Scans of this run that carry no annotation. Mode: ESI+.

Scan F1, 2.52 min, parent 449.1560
Ion m/z   Abund
123.0438  16
147.0433  9
153.0545  4
165.0550  100
166.0567  9
177.0568  5
195.0636  4
207.0679  8
317.1023  50
318.1045  9

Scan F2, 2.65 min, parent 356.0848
Ion m/z   Abund
123.0450  11
139.0384  100
140.0417  11
145.0288  44
147.0446  17
163.0390  19
177.0543  93
178.0579  8
227.0230  13
307.1069  11

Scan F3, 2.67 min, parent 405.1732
Ion m/z   Abund
119.0491  4
123.0460  4
139.0388  8
147.0443  33
148.0470  6
151.0404  8
257.0318  4
303.0867  4
307.1047  3
405.1737  100

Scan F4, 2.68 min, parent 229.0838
Ion m/z   Abund
91.0523   22
119.0479  50
124.9911  36
143.0017  60
147.0444  100
148.0454  10
161.0125  37
179.0231  11
185.0136  25
203.0237  20

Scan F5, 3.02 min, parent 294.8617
Ion m/z   Abund
99.0426   24
102.0893  25
123.1155  31
143.0945  42
145.0483  94
159.0641  28
202.1080  100
216.1219  32
227.1405  16
245.1513  40

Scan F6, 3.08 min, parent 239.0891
Ion m/z   Abund
115.0522  5
118.9995  6
130.0172  18
130.0643  100
131.0672  10
146.0619  5
148.0279  14
155.9993  8
166.0386  10
192.0250  9

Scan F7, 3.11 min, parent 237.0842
Ion m/z   Abund
103.0560  5
112.0061  10
130.0185  19
130.0642  100
131.0656  8
132.0793  5
148.0282  10
166.0381  5
174.0078  8
192.0291  8

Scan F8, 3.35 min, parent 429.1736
Ion m/z   Abund
171.0640  5
202.1103  8
203.0539  14
216.1259  11
228.1243  9
267.1190  48
268.1206  6
271.0609  23
429.1747  100

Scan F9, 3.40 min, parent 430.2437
Ion m/z   Abund
102.0904  8
115.0374  24
123.1157  26
159.0642  26
202.1067  11
216.1240  100
217.1254  9
242.1382  10
303.0508  38
430.2407  7

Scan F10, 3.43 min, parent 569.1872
Ion m/z   Abund
97.0273   5
107.0482  80
108.0517  6
115.0385  6
127.0383  4
149.0598  8
169.0499  37
275.0924  100
276.0962  17
317.1028  5

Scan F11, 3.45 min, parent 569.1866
Ion m/z   Abund
97.0267   5
107.0482  92
108.0516  7
115.0381  5
127.0384  6
149.0597  9
169.0498  38
275.0923  100
276.0958  17
317.1031  5

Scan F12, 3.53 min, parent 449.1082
Ion m/z   Abund
85.0271   8
159.1155  4
163.0403  6
163.1132  6
215.1069  5
287.0565  16
289.0695  12
291.1214  6
303.0503  100
304.0538  16

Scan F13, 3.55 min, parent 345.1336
Ion m/z   Abund
123.0430  20
139.0374  6
145.0509  6
147.0440  23
151.0393  100
152.0432  7
165.0562  5
193.0866  63
194.0901  6
303.0880  4

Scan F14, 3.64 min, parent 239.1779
Ion m/z   Abund
69.0688   28
120.0626  44
157.0544  34
175.0645  71
185.0862  31
193.0752  82
203.0964  65
207.0917  32
219.0906  26
221.1066  100

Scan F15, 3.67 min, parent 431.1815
Ion m/z   Abund
123.0429  10
141.1014  7
147.0446  6
151.0388  37
193.0863  100
194.0892  13
219.1017  10
285.0765  8
303.0874  18
345.1351  8

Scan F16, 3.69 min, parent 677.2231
Ion m/z   Abund
163.0390  49
181.0860  81
207.1030  20
225.1122  49
301.0739  25
325.1085  34
327.0862  22
343.1194  100
369.1324  31
387.1447  56

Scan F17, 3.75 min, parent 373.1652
Ion m/z   Abund
119.0472  8
123.0431  20
123.1180  8
147.0432  17
149.0106  9
151.0384  100
181.0488  8
202.1086  10
221.1184  32
303.0883  19

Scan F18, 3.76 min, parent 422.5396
Ion m/z   Abund
131.0004  99
149.0120  100
167.0236  78
202.1095  40
277.0626  26
393.9706  26

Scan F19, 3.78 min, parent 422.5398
Ion m/z   Abund
98.9757   16
131.0020  80
140.1069  16
145.0489  18
149.0119  100
167.0214  54
202.1074  36
243.0207  18

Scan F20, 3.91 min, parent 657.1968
Ion m/z   Abund
207.1015  4
353.1040  48
354.1071  14
475.1396  20
505.0961  16
505.1509  100
506.1564  29
507.1606  8
655.1859  6
657.1992  37

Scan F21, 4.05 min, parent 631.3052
Ion m/z   Abund
81.0681   5
123.1163  13
202.1064  6
203.0560  12
220.0799  9
260.1128  100
261.1170  9
287.1288  6
373.2021  10
631.3060  40

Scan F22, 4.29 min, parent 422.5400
Ion m/z   Abund
112.9917  15
131.0020  72
149.0122  100
167.0222  57
202.1088  14
413.9806  13

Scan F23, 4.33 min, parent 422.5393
Ion m/z   Abund
131.0015  57
149.0110  100
167.0238  41
327.4947  30

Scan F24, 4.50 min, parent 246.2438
Ion m/z   Abund
70.0625   3
88.0740   10
98.9763   3
106.0848  9
149.0115  5
167.0217  3
189.0046  3
202.2167  5
228.2322  21
246.2438  100

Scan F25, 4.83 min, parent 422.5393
Ion m/z   Abund
98.9749   24
131.0013  89
149.0123  100
167.0226  44
189.0075  13
223.0477  16
331.9600  15
393.9690  13

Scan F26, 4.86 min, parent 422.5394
Ion m/z   Abund
112.9894  11
131.0015  73
149.0095  100
167.0229  84

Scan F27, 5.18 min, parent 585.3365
Ion m/z   Abund
123.1146  8
159.0661  10
176.0905  5
202.1065  8
216.1239  100
217.1264  11
371.2260  4
585.3391  18

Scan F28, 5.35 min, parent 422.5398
Ion m/z   Abund
131.0006  65
149.0121  100
167.0223  47
297.4860  33
307.4964  20
327.4969  19
376.5217  18

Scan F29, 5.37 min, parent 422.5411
Ion m/z   Abund
98.9737   16
131.0011  63
149.0124  100
167.0218  75
254.0061  19
413.9780  16

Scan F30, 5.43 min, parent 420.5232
Ion m/z   Abund
98.9732   17
131.0025  58
149.0116  100
167.0216  42
259.0286  14

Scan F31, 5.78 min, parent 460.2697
Ion m/z   Abund
107.0845  12
111.0432  4
119.0847  100
120.0887  10
129.0555  6
135.0794  55
136.0838  5
147.0651  5
281.1368  5
415.2161  5

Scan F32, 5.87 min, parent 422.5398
Ion m/z   Abund
131.0007  100
149.0128  96
167.0232  58
203.0551  18

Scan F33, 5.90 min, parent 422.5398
Ion m/z   Abund
131.0004  100
149.0119  95
167.0252  33
365.1020  22

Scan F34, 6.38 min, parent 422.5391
Ion m/z   Abund
112.9921  18
116.9837  18
131.0016  63
149.0131  100
167.0234  28
241.0606  13
377.0214  12

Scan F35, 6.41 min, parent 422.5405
Ion m/z   Abund
112.9909  21
131.0008  58
149.0135  100
167.0235  68
200.0463  21
223.0500  36

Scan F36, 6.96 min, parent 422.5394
Ion m/z   Abund
112.9904  30
131.0023  100
149.0126  86
167.0202  51
170.9961  22

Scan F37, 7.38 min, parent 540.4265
Ion m/z   Abund
102.0896  7
123.1164  27
124.1227  3
283.2633  30
284.2675  7
340.3225  100
341.3258  25
342.3329  2
366.3394  6
540.4246  26

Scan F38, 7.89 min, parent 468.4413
Ion m/z   Abund
102.0893  12
123.1159  8
311.2542  5
311.2960  57
312.3004  11
328.3235  18
368.3531  100
369.3569  32
370.3614  6
468.4427  70

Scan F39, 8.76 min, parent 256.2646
Ion m/z   Abund
69.0681   7
70.0649   9
81.0662   5
83.0835   12
84.0803   14
97.0987   6
98.0947   7
238.2537  18
256.2645  100

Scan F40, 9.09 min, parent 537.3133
Ion m/z   Abund
203.0529  13
537.3107  100

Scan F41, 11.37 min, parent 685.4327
Ion m/z   Abund
132.9904  3
135.0022  5
179.0280  4
200.9733  4
685.4360  100

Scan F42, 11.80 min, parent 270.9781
Ion m/z   Abund
132.9876  11
135.0026  100
203.0500  6
230.1386  4
269.1415  4

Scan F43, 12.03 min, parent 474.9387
Ion m/z   Abund
90.9752   18
132.9863  20
135.0027  100
158.9649  14
184.9794  12
200.9769  18
203.0506  8
226.9515  8
365.1072  17
473.3583  15

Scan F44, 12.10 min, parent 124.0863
Ion m/z   Abund
62.9295   8
83.0591   19
84.0566   5
106.0651  5
107.0568  10
124.0862  100

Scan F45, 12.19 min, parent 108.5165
Ion m/z   Abund
57.9350   44
88.0044   18
92.9466   22
97.0094   75
98.9580   20
101.9479  41
102.9546  25
106.0136  100

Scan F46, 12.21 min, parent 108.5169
Ion m/z   Abund
57.9331   51
88.0060   27
90.9474   30
97.0095   100
99.9483   21
101.9468  34
102.9561  23
106.0143  71

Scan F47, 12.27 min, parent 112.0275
Ion m/z   Abund
56.9638   35
59.9292   30
72.9356   53
90.9463   79
93.0205   34
97.0085   42
98.0058   29
99.9469   100
101.9469  30
106.0126  29

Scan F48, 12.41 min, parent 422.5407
Ion m/z   Abund
98.9740   18
131.0023  91
149.0138  100
167.0218  45
247.9054  27
259.8896  14
262.9336  16
267.8975  17
308.9354  12
393.9671  14

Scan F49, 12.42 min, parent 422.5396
Ion m/z   Abund
112.9893  21
116.9854  16
131.0016  100
149.0120  97
167.0220  54
215.8973  13
247.9075  18
264.9126  17
282.9201  11
393.9726  13

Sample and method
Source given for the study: food metagenome
Mass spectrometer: maXis
Sample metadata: extract: methanol; latitude and longitude as deposited: 33.09 N, 116.64 W; method: C18 reverse phase, positive ESI, maXis Impact HD; strain: apple variety Granny; time: day 0 of fermentation; material: apple juice
Title: GFOP - Food - Plate1-26;28
